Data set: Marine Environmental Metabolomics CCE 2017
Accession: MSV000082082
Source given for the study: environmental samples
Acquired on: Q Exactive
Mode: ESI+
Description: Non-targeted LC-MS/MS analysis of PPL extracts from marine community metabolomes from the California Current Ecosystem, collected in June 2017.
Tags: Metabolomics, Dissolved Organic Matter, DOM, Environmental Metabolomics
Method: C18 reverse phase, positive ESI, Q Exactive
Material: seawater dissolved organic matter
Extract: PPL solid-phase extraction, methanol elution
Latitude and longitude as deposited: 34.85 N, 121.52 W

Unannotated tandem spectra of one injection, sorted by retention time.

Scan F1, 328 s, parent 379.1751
145.1013 : 20; 171.1170 : 22; 183.1169 : 18; 185.1327 : 20; 187.1124 : 22; 197.1321 : 19; 199.1117 : 20; 213.1268 : 21; 215.1065 : 17; 227.1075 : 25; 227.1436 : 19; 229.1225 : 18; 241.1228 : 25; 243.1379 : 21; 255.1382 : 32; 269.1171 : 20; 269.1532 : 42; 271.1331 : 19; 273.1144 : 18; 273.1471 : 25; 287.1277 : 28; 287.1635 : 27; 297.1117 : 18; 297.1481 : 43; 301.1432 : 20; 315.1220 : 43; 315.1588 : 67; 319.1548 : 21; 325.1436 : 22; 333.1324 : 32; 333.1697 : 34; 343.1169 : 23; 343.1547 : 54; 361.1275 : 47; 361.1653 : 70; 379.1751 : 100

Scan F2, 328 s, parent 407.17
109.0649 : 13; 119.0856 : 11; 161.0960 : 10; 171.1169 : 10; 173.0953 : 9; 183.1167 : 10; 203.1073 : 9; 209.1331 : 12; 225.1275 : 11; 227.1067 : 10; 229.1217 : 11; 241.1228 : 11; 243.1375 : 10; 255.1380 : 13; 269.1172 : 9; 269.1532 : 18; 279.1375 : 10; 281.1538 : 10; 283.1327 : 15; 297.1480 : 24; 299.1638 : 10; 301.1436 : 15; 311.1270 : 9; 315.1587 : 23; 325.1432 : 26; 325.1798 : 11; 329.1382 : 12; 343.1543 : 37; 343.1919 : 13; 353.1377 : 12; 361.1656 : 25; 371.1495 : 32; 371.1877 : 11; 389.1598 : 45; 389.2030 : 28; 407.1692 : 100

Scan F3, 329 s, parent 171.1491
83.0856 : 11; 89.0710 : 70; 171.1493 : 100

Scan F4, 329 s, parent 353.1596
107.0855 : 25; 109.0648 : 27; 119.0854 : 25; 123.0805 : 23; 145.1011 : 24; 147.1169 : 23; 157.1013 : 30; 159.0808 : 23; 159.1170 : 31; 161.0965 : 23; 171.1168 : 30; 173.0963 : 29; 175.1121 : 24; 177.0915 : 27; 187.1119 : 35; 189.0908 : 25; 201.1274 : 34; 203.1070 : 24; 205.1222 : 25; 215.1080 : 36; 215.1428 : 24; 225.1272 : 23; 229.1226 : 34; 233.1180 : 23; 243.1382 : 62; 245.1537 : 26; 247.1319 : 25; 261.1487 : 36; 271.1327 : 55; 275.1280 : 31; 289.1432 : 100; 299.1275 : 31; 307.1539 : 46; 317.1378 : 70; 335.1487 : 88; 353.1570 : 69

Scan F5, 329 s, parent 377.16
109.0648 : 8; 119.0858 : 8; 133.1012 : 8; 145.1009 : 10; 157.1011 : 10; 169.1012 : 9; 171.1169 : 9; 173.0963 : 8; 185.1319 : 8; 187.1116 : 10; 197.1329 : 9; 199.1114 : 9; 209.1329 : 9; 211.1122 : 11; 213.1270 : 8; 215.1071 : 9; 225.1281 : 11; 239.1424 : 10; 243.1389 : 11; 253.1221 : 9; 257.1536 : 10; 267.1378 : 15; 269.1537 : 9; 271.1329 : 15; 285.1481 : 20; 295.1323 : 16; 299.1281 : 9; 313.1430 : 32; 313.1794 : 10; 317.1390 : 9; 331.1540 : 29; 341.1387 : 20; 341.1760 : 10; 359.1492 : 40; 359.1870 : 10; 377.1587 : 100

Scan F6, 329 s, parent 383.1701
107.0856 : 33; 109.0650 : 30; 119.0855 : 37; 121.1010 : 28; 135.0804 : 30; 145.1014 : 33; 149.0962 : 32; 161.0966 : 35; 171.1172 : 35; 177.0913 : 32; 187.1117 : 33; 199.1118 : 29; 203.1072 : 33; 213.1270 : 37; 217.1224 : 35; 227.1071 : 29; 229.1223 : 28; 231.1384 : 59; 255.1381 : 46; 257.1532 : 34; 259.1327 : 56; 273.1122 : 28; 273.1487 : 77; 277.1432 : 39; 283.1325 : 42; 287.1278 : 34; 291.1587 : 30; 301.1426 : 100; 305.1380 : 38; 319.1172 : 29; 319.1542 : 92; 323.1499 : 33; 329.1374 : 49; 337.1646 : 40; 347.1497 : 90; 365.1601 : 97

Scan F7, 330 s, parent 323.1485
83.0493 : 19; 107.0856 : 21; 119.0856 : 26; 133.1011 : 23; 145.1015 : 26; 157.1016 : 25; 159.0804 : 18; 159.1169 : 30; 161.0961 : 25; 171.1166 : 38; 175.1117 : 27; 177.0909 : 20; 185.1330 : 26; 187.1118 : 24; 189.0910 : 20; 189.1276 : 26; 199.1116 : 24; 203.1066 : 32; 205.1225 : 21; 213.1274 : 31; 215.1433 : 20; 217.1227 : 47; 231.1019 : 25; 231.1383 : 56; 241.1224 : 34; 243.1382 : 20; 245.1168 : 23; 259.1329 : 88; 259.1690 : 25; 263.1275 : 26; 277.1433 : 74; 287.1275 : 47; 287.1635 : 31; 305.1381 : 94; 305.1746 : 44; 323.1484 : 100

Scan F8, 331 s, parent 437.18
109.0650 : 16; 119.0855 : 18; 123.0805 : 16; 145.1011 : 17; 157.1016 : 19; 161.0963 : 14; 171.1170 : 16; 175.1119 : 15; 177.0912 : 19; 191.1073 : 16; 199.1120 : 15; 203.1071 : 14; 225.1275 : 16; 253.1228 : 20; 255.1389 : 17; 267.1371 : 16; 271.1328 : 17; 281.1535 : 16; 283.1328 : 17; 285.1484 : 15; 309.1481 : 18; 311.1648 : 14; 313.1430 : 27; 327.1592 : 24; 337.1417 : 17; 341.1382 : 15; 345.1706 : 17; 355.1544 : 48; 359.1487 : 19; 373.1657 : 49; 383.1484 : 26; 391.1760 : 27; 401.1571 : 42; 401.2011 : 15; 419.1713 : 63; 437.1851 : 100

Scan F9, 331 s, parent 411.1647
83.0494 : 34; 109.0648 : 33; 145.1021 : 34; 157.1010 : 34; 159.0807 : 32; 171.1174 : 32; 173.0963 : 34; 175.0756 : 37; 175.1119 : 37; 189.0909 : 35; 191.1070 : 32; 203.1065 : 33; 213.1275 : 37; 229.1242 : 36; 241.1233 : 35; 255.1381 : 50; 269.1189 : 40; 283.1322 : 50; 285.1501 : 35; 287.1275 : 44; 301.1428 : 81; 305.1375 : 38; 311.1635 : 33; 329.1378 : 79; 329.1754 : 64; 333.1329 : 33; 347.1492 : 100; 347.1862 : 37; 357.1357 : 41; 357.1651 : 39; 365.1597 : 43; 375.1406 : 71; 375.1868 : 41; 393.1503 : 87; 393.1931 : 50; 411.1595 : 60

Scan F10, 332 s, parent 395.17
96.0807 : 20; 107.0856 : 21; 145.1011 : 25; 157.1015 : 27; 159.0808 : 20; 159.1165 : 21; 171.1164 : 24; 187.1116 : 20; 197.1330 : 20; 203.1072 : 20; 215.1073 : 24; 225.1281 : 24; 229.1225 : 27; 239.1437 : 22; 243.1380 : 36; 257.1173 : 22; 257.1543 : 26; 267.1380 : 26; 269.1539 : 24; 271.1328 : 41; 285.1483 : 54; 287.1639 : 20; 289.1436 : 23; 295.1329 : 22; 299.1272 : 22; 303.1590 : 33; 313.1430 : 68; 317.1384 : 26; 331.1177 : 22; 331.1542 : 85; 335.1499 : 21; 341.1388 : 39; 349.1655 : 50; 359.1492 : 80; 377.1602 : 100; 395.1698 : 99

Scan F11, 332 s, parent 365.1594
107.0855 : 19; 109.0646 : 19; 119.0856 : 15; 145.1014 : 21; 157.1014 : 19; 159.1167 : 18; 161.0958 : 18; 171.1168 : 22; 173.0962 : 18; 175.1118 : 16; 185.1327 : 16; 187.1116 : 19; 189.0913 : 17; 199.1120 : 20; 203.1062 : 17; 213.1279 : 28; 215.1077 : 15; 227.1072 : 17; 227.1426 : 18; 231.1375 : 18; 241.1223 : 31; 255.1379 : 40; 257.1534 : 24; 259.1324 : 28; 273.1483 : 31; 283.1326 : 38; 287.1278 : 22; 301.1428 : 75; 301.1786 : 22; 305.1378 : 19; 319.1544 : 45; 329.1380 : 43; 329.1745 : 24; 347.1494 : 76; 347.1863 : 23; 365.1591 : 100

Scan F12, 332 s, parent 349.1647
133.1011 : 16; 145.1012 : 19; 157.1015 : 25; 159.0808 : 18; 161.0967 : 16; 171.1168 : 26; 173.0965 : 19; 183.1172 : 21; 185.0964 : 15; 185.1332 : 16; 187.1116 : 19; 197.1328 : 21; 201.1281 : 15; 211.1472 : 17; 213.1280 : 19; 215.1072 : 18; 217.1225 : 19; 225.1277 : 19; 229.1228 : 23; 239.1434 : 22; 241.1591 : 16; 243.1008 : 17; 243.1381 : 31; 257.1165 : 19; 257.1534 : 37; 267.1381 : 30; 271.1331 : 20; 285.1126 : 23; 285.1484 : 66; 289.1438 : 18; 303.1226 : 21; 303.1589 : 59; 313.1433 : 43; 331.1176 : 36; 331.1545 : 65; 349.1653 : 100

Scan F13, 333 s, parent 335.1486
109.0647 : 12; 119.0858 : 14; 145.1014 : 15; 157.1012 : 19; 159.1171 : 16; 171.1167 : 13; 173.0963 : 18; 173.1327 : 14; 183.1169 : 15; 185.1323 : 15; 187.1121 : 18; 189.0914 : 12; 197.1325 : 16; 199.1486 : 14; 201.0921 : 13; 201.1275 : 18; 211.1121 : 16; 215.1068 : 15; 215.1429 : 14; 225.1278 : 26; 227.1436 : 18; 229.1224 : 29; 243.1377 : 40; 245.1534 : 13; 247.1327 : 14; 253.1222 : 19; 257.1171 : 17; 271.1329 : 51; 271.1687 : 18; 275.1284 : 16; 289.1435 : 48; 299.1276 : 26; 299.1637 : 17; 317.1386 : 60; 317.1745 : 24; 335.1485 : 100

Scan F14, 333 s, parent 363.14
109.0652 : 11; 119.0856 : 12; 143.0855 : 11; 145.1016 : 11; 157.1013 : 13; 159.1170 : 11; 171.1169 : 13; 183.1170 : 11; 185.1326 : 12; 211.1121 : 12; 211.1480 : 12; 213.1279 : 13; 225.1275 : 14; 229.1219 : 15; 239.1074 : 11; 239.1433 : 13; 243.1383 : 12; 253.1227 : 15; 253.1601 : 11; 257.1183 : 13; 257.1543 : 16; 271.1329 : 22; 271.1689 : 12; 281.1173 : 12; 281.1537 : 16; 285.1483 : 13; 299.1278 : 28; 299.1638 : 33; 313.1177 : 12; 317.1385 : 28; 317.1748 : 19; 327.1221 : 20; 327.1596 : 26; 345.1339 : 38; 345.1711 : 35; 363.1424 : 100

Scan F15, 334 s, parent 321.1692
109.0649 : 15; 119.0856 : 23; 121.1012 : 38; 133.1014 : 13; 145.1014 : 20; 157.1014 : 20; 159.1172 : 21; 161.0963 : 14; 171.1168 : 22; 173.0960 : 14; 173.1326 : 19; 175.1118 : 19; 183.1169 : 14; 185.1326 : 17; 187.1122 : 22; 187.1482 : 20; 197.1327 : 17; 201.1275 : 21; 211.1122 : 13; 211.1478 : 14; 213.1275 : 15; 215.1079 : 18; 215.1434 : 37; 229.1229 : 30; 229.1588 : 20; 231.1378 : 13; 243.1379 : 21; 257.1176 : 28; 257.1536 : 72; 261.1481 : 22; 275.1281 : 29; 275.1642 : 35; 285.1484 : 44; 303.1233 : 35; 303.1589 : 100; 321.1702 : 62

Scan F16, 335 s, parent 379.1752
145.1013 : 17; 157.1009 : 16; 161.0963 : 17; 171.1172 : 20; 173.0966 : 18; 203.1066 : 19; 213.1273 : 23; 225.1277 : 17; 227.1075 : 17; 227.1424 : 27; 229.1225 : 18; 241.1223 : 28; 243.1381 : 18; 245.1174 : 18; 245.1533 : 17; 255.1375 : 31; 259.1325 : 18; 269.1176 : 23; 269.1534 : 38; 271.1315 : 19; 271.1691 : 16; 273.1483 : 23; 287.1276 : 31; 287.1637 : 25; 297.1482 : 49; 301.1431 : 23; 315.1220 : 38; 315.1590 : 76; 325.1439 : 21; 333.1331 : 32; 333.1700 : 39; 343.1176 : 21; 343.1549 : 58; 361.1277 : 38; 361.1657 : 72; 379.1756 : 100

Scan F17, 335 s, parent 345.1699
107.0856 : 5; 109.0649 : 4; 119.0855 : 5; 121.1012 : 4; 123.0806 : 4; 133.1015 : 5; 157.1016 : 6; 159.0805 : 4; 159.1176 : 5; 163.0752 : 4; 171.1172 : 6; 183.1171 : 6; 195.1166 : 4; 197.1326 : 5; 209.1325 : 4; 211.1113 : 5; 211.1491 : 4; 225.1283 : 6; 227.1066 : 4; 235.1506 : 7; 239.1072 : 5; 239.1431 : 7; 253.1224 : 6; 253.1601 : 8; 271.1340 : 5; 271.1696 : 7; 281.1537 : 29; 285.1480 : 4; 299.0201 : 6; 299.1277 : 9; 299.1639 : 21; 309.1479 : 11; 327.0156 : 8; 327.1223 : 9; 327.1590 : 100; 345.1715 : 77

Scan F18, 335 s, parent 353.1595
107.0855 : 22; 119.0858 : 24; 133.1013 : 22; 135.0807 : 24; 145.1014 : 26; 159.1171 : 28; 171.1166 : 31; 173.0965 : 23; 173.1328 : 32; 175.1118 : 22; 185.1326 : 25; 187.1119 : 32; 189.1271 : 22; 197.1333 : 21; 201.1273 : 33; 205.1224 : 26; 215.1072 : 28; 215.1433 : 30; 217.1229 : 27; 225.1277 : 24; 229.1223 : 46; 233.1174 : 26; 243.1381 : 57; 245.1539 : 27; 247.1324 : 39; 261.1482 : 48; 271.1328 : 70; 273.1482 : 23; 275.1283 : 33; 289.1435 : 97; 293.1384 : 30; 299.1271 : 26; 307.1539 : 65; 317.1384 : 70; 335.1492 : 100; 353.1597 : 65

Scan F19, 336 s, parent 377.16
119.0857 : 10; 133.1013 : 9; 145.1010 : 9; 157.1010 : 11; 159.0812 : 9; 159.1169 : 10; 171.1170 : 9; 173.0959 : 8; 197.1328 : 10; 211.1117 : 10; 213.1276 : 9; 215.1072 : 9; 225.1276 : 14; 229.1219 : 9; 239.1433 : 12; 243.1386 : 11; 253.1228 : 11; 257.1170 : 9; 257.1522 : 11; 267.1375 : 18; 269.1537 : 11; 271.1326 : 17; 285.1481 : 19; 295.1322 : 15; 299.1275 : 11; 313.1429 : 35; 313.1792 : 12; 315.1578 : 11; 317.1391 : 10; 331.1539 : 30; 331.1912 : 9; 341.1380 : 21; 341.1760 : 12; 359.1493 : 46; 359.1874 : 14; 377.1584 : 100

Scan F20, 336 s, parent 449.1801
109.0650 : 15; 119.0857 : 11; 123.0805 : 11; 135.0805 : 11; 139.0758 : 11; 159.0805 : 11; 163.0757 : 11; 171.1172 : 11; 173.0963 : 11; 183.1170 : 11; 189.0913 : 12; 191.1065 : 10; 209.1330 : 11; 215.1066 : 11; 227.1068 : 10; 267.1379 : 11; 279.1379 : 18; 281.1521 : 10; 283.1328 : 11; 293.1523 : 12; 297.1481 : 12; 311.1632 : 14; 321.1486 : 12; 325.1432 : 10; 339.1574 : 18; 343.1524 : 12; 349.1440 : 10; 357.1702 : 11; 367.1523 : 17; 367.1911 : 11; 385.1633 : 25; 403.1780 : 17; 413.1530 : 22; 431.1669 : 32; 447.3468 : 14; 449.1829 : 100

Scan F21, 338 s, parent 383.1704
107.0859 : 33; 109.0651 : 25; 119.0853 : 29; 123.0806 : 25; 135.0804 : 27; 145.1013 : 30; 157.1006 : 29; 159.1168 : 23; 171.1167 : 33; 173.0960 : 35; 185.1324 : 33; 187.1121 : 28; 189.0915 : 27; 191.1071 : 30; 199.1109 : 27; 203.1071 : 27; 213.1276 : 36; 217.1225 : 34; 227.1437 : 27; 231.1017 : 27; 231.1383 : 42; 241.1234 : 31; 255.1383 : 54; 257.1539 : 27; 259.1329 : 48; 273.1484 : 66; 283.1324 : 44; 287.1278 : 24; 301.1428 : 83; 305.1379 : 31; 319.1542 : 100; 329.1385 : 50; 337.1652 : 36; 347.1493 : 83; 348.1519 : 31; 365.1593 : 69

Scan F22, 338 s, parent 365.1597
107.0857 : 18; 119.0858 : 18; 133.1011 : 17; 157.1013 : 22; 159.1167 : 21; 171.1169 : 25; 173.0964 : 21; 185.1326 : 20; 187.1122 : 20; 197.1329 : 17; 211.1489 : 17; 213.1275 : 26; 217.1222 : 18; 227.1078 : 16; 227.1434 : 21; 229.1219 : 16; 231.1379 : 17; 241.1228 : 29; 245.1534 : 17; 255.1383 : 41; 257.1530 : 25; 259.1329 : 32; 273.1487 : 43; 283.1329 : 42; 283.1687 : 21; 285.1481 : 18; 287.1279 : 20; 301.1433 : 96; 301.1791 : 21; 305.1393 : 17; 319.1546 : 61; 329.1384 : 53; 329.1757 : 22; 347.1496 : 80; 347.1869 : 28; 365.1602 : 100

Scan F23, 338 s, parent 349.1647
119.0854 : 16; 145.1017 : 15; 157.1015 : 24; 159.1174 : 15; 171.1167 : 16; 173.0967 : 17; 173.1324 : 15; 185.1326 : 19; 187.1117 : 16; 197.1326 : 19; 199.1117 : 17; 201.0912 : 17; 201.1276 : 16; 213.1276 : 17; 215.1071 : 22; 225.1286 : 21; 229.1225 : 20; 239.1433 : 20; 241.1590 : 19; 243.1383 : 29; 257.1161 : 21; 257.1534 : 34; 267.1380 : 22; 267.1725 : 17; 271.1337 : 20; 285.1124 : 20; 285.1484 : 61; 303.1227 : 25; 303.1591 : 53; 313.1060 : 16; 313.1430 : 42; 313.1796 : 17; 331.1171 : 26; 331.1541 : 68; 331.1908 : 19; 349.1651 : 100

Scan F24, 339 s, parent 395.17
123.0805 : 23; 135.0805 : 23; 145.1014 : 24; 149.0962 : 23; 157.1015 : 27; 171.1170 : 28; 173.0961 : 22; 177.0913 : 28; 185.1331 : 25; 187.1122 : 31; 189.0912 : 28; 201.0912 : 23; 217.1218 : 22; 225.1281 : 24; 229.1229 : 30; 239.1430 : 29; 243.1381 : 38; 253.1235 : 24; 257.1533 : 30; 267.1378 : 41; 269.1539 : 25; 271.1327 : 43; 275.1273 : 23; 285.1484 : 70; 289.1433 : 31; 295.1324 : 26; 303.1589 : 47; 313.1431 : 77; 317.1386 : 28; 331.1540 : 100; 335.1490 : 31; 341.1383 : 44; 349.1660 : 62; 359.1489 : 85; 377.1602 : 100; 395.1697 : 98

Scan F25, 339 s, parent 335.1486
119.0854 : 13; 136.0754 : 12; 145.1011 : 13; 157.1013 : 14; 159.1169 : 14; 161.0961 : 14; 171.1171 : 16; 173.0965 : 14; 173.1326 : 13; 183.1172 : 16; 185.1323 : 15; 187.1122 : 15; 197.1329 : 16; 201.1274 : 18; 211.1126 : 14; 213.1267 : 13; 215.1068 : 16; 215.1429 : 12; 217.1227 : 12; 225.1277 : 21; 227.1435 : 14; 229.1222 : 21; 243.1381 : 36; 253.1225 : 12; 257.1172 : 13; 261.1494 : 12; 271.1328 : 46; 271.1688 : 19; 275.1283 : 15; 289.1436 : 38; 289.1797 : 15; 299.1272 : 27; 299.1638 : 20; 317.1385 : 49; 317.1753 : 26; 335.1481 : 100

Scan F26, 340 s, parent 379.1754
107.0855 : 21; 109.0649 : 22; 119.0858 : 20; 135.0802 : 18; 157.1013 : 31; 159.1170 : 19; 161.0965 : 20; 171.1169 : 23; 173.0963 : 24; 187.1121 : 21; 199.1119 : 22; 209.1328 : 18; 213.1268 : 18; 217.1227 : 21; 227.1075 : 22; 227.1425 : 19; 241.1219 : 30; 255.1379 : 36; 269.1176 : 22; 269.1538 : 40; 273.1485 : 29; 287.1275 : 28; 287.1637 : 30; 297.1127 : 24; 297.1482 : 64; 301.1430 : 28; 315.1223 : 36; 315.1588 : 75; 319.1544 : 24; 325.1439 : 18; 333.1328 : 24; 333.1706 : 48; 343.1547 : 59; 361.1270 : 36; 361.1654 : 90; 379.1755 : 100

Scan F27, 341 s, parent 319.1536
119.0854 : 12; 133.1013 : 10; 143.0856 : 11; 145.1011 : 16; 157.1012 : 15; 159.0807 : 11; 159.1168 : 17; 171.1166 : 20; 173.0962 : 14; 183.1171 : 10; 185.1329 : 19; 187.1118 : 10; 189.0913 : 10; 199.1121 : 13; 203.1066 : 10; 209.1329 : 13; 213.1277 : 18; 227.1068 : 13; 227.1435 : 23; 229.1222 : 11; 231.1378 : 18; 237.1278 : 11; 241.1221 : 12; 245.1536 : 18; 255.1021 : 10; 255.1378 : 28; 257.1535 : 10; 259.1327 : 13; 273.1145 : 11; 273.1487 : 39; 283.1326 : 20; 283.1690 : 13; 301.1083 : 14; 301.1432 : 53; 301.1798 : 19; 319.1545 : 100

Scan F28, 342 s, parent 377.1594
107.0857 : 8; 119.0853 : 10; 133.1005 : 9; 145.1008 : 9; 157.1014 : 9; 159.1171 : 9; 171.1170 : 9; 173.0962 : 8; 183.1168 : 10; 197.1322 : 9; 199.1121 : 9; 209.1331 : 8; 211.1126 : 8; 215.1073 : 9; 225.1283 : 10; 227.1428 : 10; 239.1436 : 12; 243.1386 : 10; 253.1219 : 10; 257.1538 : 10; 267.1378 : 13; 269.1536 : 16; 271.1327 : 11; 285.1485 : 21; 295.1321 : 15; 299.1272 : 9; 313.1431 : 29; 313.1794 : 13; 315.1581 : 8; 331.1543 : 26; 331.1916 : 8; 341.1384 : 22; 341.1758 : 12; 359.1494 : 42; 359.1880 : 10; 377.1584 : 100

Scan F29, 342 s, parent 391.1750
107.0858 : 9; 149.0235 : 100; 157.1013 : 10; 159.1169 : 10; 167.0340 : 10; 171.1174 : 10; 173.0956 : 9; 183.1172 : 8; 195.1171 : 8; 199.1119 : 8; 211.1118 : 8; 211.1482 : 8; 225.1278 : 11; 239.1412 : 9; 241.1214 : 10; 243.1380 : 8; 253.1223 : 8; 255.1375 : 9; 267.1377 : 13; 281.1532 : 16; 283.1687 : 10; 285.1476 : 11; 299.1278 : 8; 299.1640 : 12; 309.1482 : 17; 313.1432 : 9; 327.1223 : 12; 327.1595 : 29; 331.1553 : 10; 337.1433 : 7; 345.1326 : 13; 345.1709 : 22; 355.1541 : 19; 373.1265 : 17; 373.1655 : 38; 391.1750 : 90

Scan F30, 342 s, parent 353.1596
107.0856 : 22; 109.0649 : 22; 135.0803 : 31; 145.1010 : 24; 159.1171 : 28; 161.0959 : 23; 171.1172 : 22; 173.1327 : 28; 187.1118 : 32; 189.0913 : 24; 191.1062 : 24; 201.1270 : 32; 205.1224 : 23; 215.1075 : 22; 215.1432 : 32; 219.1374 : 23; 225.1283 : 24; 229.1227 : 42; 231.1380 : 26; 233.0810 : 25; 243.1378 : 42; 245.1528 : 24; 247.1336 : 31; 253.1226 : 23; 261.1482 : 44; 271.1330 : 64; 275.1283 : 45; 289.1434 : 93; 293.1377 : 29; 299.1279 : 32; 307.1538 : 56; 317.1384 : 77; 317.1752 : 24; 335.1489 : 100; 335.1855 : 22; 353.1580 : 88

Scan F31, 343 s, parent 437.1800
93.0702 : 21; 107.0855 : 21; 109.0650 : 19; 119.0857 : 22; 121.1014 : 21; 135.0803 : 26; 145.1011 : 20; 171.1169 : 18; 173.0964 : 20; 175.1123 : 19; 197.1327 : 18; 215.1073 : 20; 225.1280 : 23; 231.1024 : 18; 267.1379 : 24; 271.1331 : 23; 283.1325 : 20; 283.1655 : 22; 285.1483 : 19; 299.1640 : 21; 309.1487 : 22; 313.1429 : 26; 327.1588 : 35; 329.1756 : 20; 337.1435 : 22; 345.1703 : 23; 355.1544 : 42; 355.1918 : 24; 359.1518 : 20; 373.1650 : 51; 383.1485 : 18; 391.1799 : 29; 401.1550 : 48; 401.1991 : 19; 419.1698 : 65; 437.1808 : 100

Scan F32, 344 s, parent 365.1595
107.0855 : 19; 145.1014 : 18; 157.1011 : 21; 161.0963 : 20; 171.1170 : 25; 173.0967 : 19; 173.1324 : 20; 175.1120 : 18; 187.1116 : 20; 197.1328 : 18; 199.1115 : 25; 203.1071 : 21; 213.1275 : 30; 227.1082 : 19; 227.1435 : 18; 229.1226 : 18; 231.1378 : 23; 241.1225 : 26; 245.1537 : 18; 255.1380 : 44; 257.1536 : 23; 259.1328 : 25; 273.1487 : 44; 283.1326 : 50; 283.1685 : 23; 287.1281 : 24; 301.1430 : 81; 301.1791 : 32; 305.1387 : 20; 311.1642 : 19; 319.1544 : 53; 329.1384 : 48; 329.1752 : 29; 347.1499 : 84; 347.1865 : 31; 365.1591 : 100

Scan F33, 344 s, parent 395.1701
109.0649 : 22; 119.0858 : 21; 121.1009 : 20; 145.1015 : 21; 157.1012 : 20; 161.0963 : 19; 171.1174 : 24; 173.0974 : 21; 173.1330 : 20; 201.0909 : 19; 201.1277 : 19; 225.1283 : 22; 227.1080 : 20; 229.1228 : 29; 239.1440 : 29; 243.1376 : 36; 253.1230 : 19; 257.1537 : 25; 267.1381 : 32; 271.1328 : 34; 285.1483 : 54; 287.1644 : 25; 289.1433 : 28; 295.1320 : 23; 299.1279 : 26; 303.1591 : 38; 313.1428 : 66; 313.1800 : 27; 317.1380 : 35; 331.1540 : 93; 341.1385 : 44; 349.1655 : 49; 359.1486 : 76; 359.1868 : 19; 377.1595 : 100; 395.1701 : 98

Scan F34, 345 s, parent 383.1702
105.0703 : 25; 107.0855 : 28; 119.0854 : 37; 123.0803 : 34; 145.1015 : 35; 147.1170 : 27; 159.1169 : 28; 161.0963 : 28; 171.1168 : 36; 173.0959 : 36; 173.1325 : 26; 175.1124 : 25; 177.0912 : 26; 185.1322 : 28; 187.1122 : 25; 189.0910 : 37; 191.1068 : 29; 203.1071 : 32; 213.1281 : 33; 217.1230 : 26; 219.1015 : 25; 231.1378 : 34; 241.1221 : 29; 245.1167 : 30; 255.1382 : 41; 257.1546 : 31; 259.1331 : 43; 273.1486 : 62; 283.1328 : 33; 291.1596 : 30; 301.1427 : 87; 319.1545 : 100; 329.1384 : 33; 337.1653 : 45; 347.1494 : 89; 365.1606 : 84

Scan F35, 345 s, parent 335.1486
107.0856 : 12; 119.0857 : 12; 145.1013 : 14; 157.1015 : 16; 159.1171 : 18; 161.0965 : 12; 171.1168 : 18; 173.0961 : 16; 173.1321 : 12; 183.1172 : 16; 185.1326 : 16; 187.1119 : 18; 197.1330 : 15; 201.1275 : 16; 203.1061 : 11; 211.1121 : 11; 213.1272 : 12; 215.1075 : 14; 225.1283 : 23; 227.1429 : 18; 229.1222 : 26; 243.1381 : 37; 245.1535 : 12; 253.1222 : 14; 257.1165 : 13; 261.1472 : 11; 271.1328 : 45; 271.1683 : 20; 275.1264 : 11; 289.1435 : 48; 289.1800 : 12; 299.1273 : 26; 299.1635 : 16; 317.1385 : 52; 317.1749 : 32; 335.1481 : 100

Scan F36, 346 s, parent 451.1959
83.0492 : 35; 95.0857 : 36; 109.0649 : 40; 123.0806 : 33; 133.1015 : 32; 135.0807 : 38; 145.1019 : 33; 149.0961 : 33; 157.1013 : 40; 161.0963 : 35; 187.1123 : 32; 189.0912 : 33; 253.1230 : 33; 255.1373 : 31; 267.1391 : 33; 268.1541 : 34; 269.1562 : 71; 271.1329 : 31; 281.1534 : 39; 285.1485 : 34; 295.1693 : 36; 309.1486 : 30; 323.1642 : 36; 327.1602 : 58; 341.1442 : 45; 341.1718 : 47; 351.1589 : 59; 369.1330 : 33; 369.1704 : 55; 387.1423 : 31; 387.1825 : 86; 397.1649 : 32; 405.1532 : 31; 415.1756 : 100; 433.1896 : 85; 447.3466 : 55

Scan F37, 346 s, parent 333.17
107.0858 : 12; 121.1013 : 11; 133.1012 : 14; 145.1014 : 12; 147.0804 : 11; 157.1016 : 16; 159.1171 : 16; 169.1009 : 13; 171.1172 : 22; 173.0957 : 11; 183.1167 : 12; 185.0966 : 11; 185.1322 : 15; 199.1119 : 12; 199.1485 : 14; 201.1278 : 11; 213.1272 : 17; 217.1218 : 13; 223.1483 : 12; 227.1068 : 16; 227.1434 : 19; 229.1209 : 11; 241.1222 : 21; 241.1582 : 18; 245.1162 : 11; 245.1543 : 11; 259.1326 : 12; 269.1181 : 16; 269.1536 : 48; 273.1489 : 17; 287.1282 : 23; 287.1640 : 43; 297.1482 : 26; 315.1223 : 33; 315.1591 : 57; 333.1697 : 100

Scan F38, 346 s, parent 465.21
107.0855 : 59; 109.0648 : 68; 119.0860 : 44; 123.0806 : 41; 131.0857 : 43; 135.0806 : 66; 145.1015 : 42; 147.0804 : 46; 153.0914 : 43; 157.1016 : 44; 159.0809 : 44; 159.1173 : 43; 161.0964 : 43; 171.1169 : 49; 173.0960 : 48; 177.0914 : 54; 213.1280 : 48; 283.1692 : 42; 313.1804 : 42; 323.1649 : 41; 337.1418 : 46; 337.1803 : 47; 355.1525 : 46; 355.1917 : 42; 365.1752 : 50; 383.1477 : 60; 383.1892 : 85; 387.1800 : 45; 401.1586 : 70; 401.1991 : 46; 411.1811 : 56; 419.1714 : 67; 429.1489 : 42; 429.1920 : 63; 447.1528 : 100; 447.2097 : 69

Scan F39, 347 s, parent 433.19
81.0702 : 12; 95.0855 : 8; 105.0699 : 10; 107.0855 : 12; 123.0804 : 10; 133.1013 : 11; 135.0804 : 11; 157.1014 : 8; 159.1170 : 8; 161.0964 : 8; 171.1170 : 9; 175.0757 : 9; 175.1122 : 8; 177.0911 : 10; 183.1174 : 9; 195.1179 : 8; 215.1078 : 8; 267.1386 : 9; 281.1523 : 10; 295.1685 : 10; 297.1497 : 8; 305.1525 : 8; 309.1484 : 11; 323.1631 : 12; 327.1584 : 10; 341.1748 : 14; 351.1589 : 17; 351.1971 : 9; 369.1704 : 27; 371.1851 : 10; 373.1663 : 8; 387.1830 : 18; 397.1647 : 18; 415.1323 : 10; 415.1762 : 25; 433.1858 : 100

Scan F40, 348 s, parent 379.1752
107.0856 : 12; 109.0648 : 12; 119.0856 : 12; 121.1013 : 12; 133.1009 : 12; 145.1013 : 14; 157.1014 : 13; 159.1168 : 14; 171.1174 : 16; 173.0966 : 14; 187.1121 : 13; 199.1121 : 14; 213.1280 : 13; 227.1079 : 12; 237.1280 : 12; 241.1219 : 15; 243.1374 : 13; 255.1379 : 19; 269.1535 : 23; 271.1691 : 14; 273.1486 : 22; 287.1277 : 15; 287.1640 : 28; 297.1122 : 14; 297.1481 : 36; 301.1429 : 17; 315.1221 : 19; 315.1584 : 53; 319.1542 : 14; 325.1437 : 16; 333.1325 : 15; 333.1699 : 27; 343.1545 : 39; 361.1268 : 20; 361.1651 : 61; 379.1748 : 100
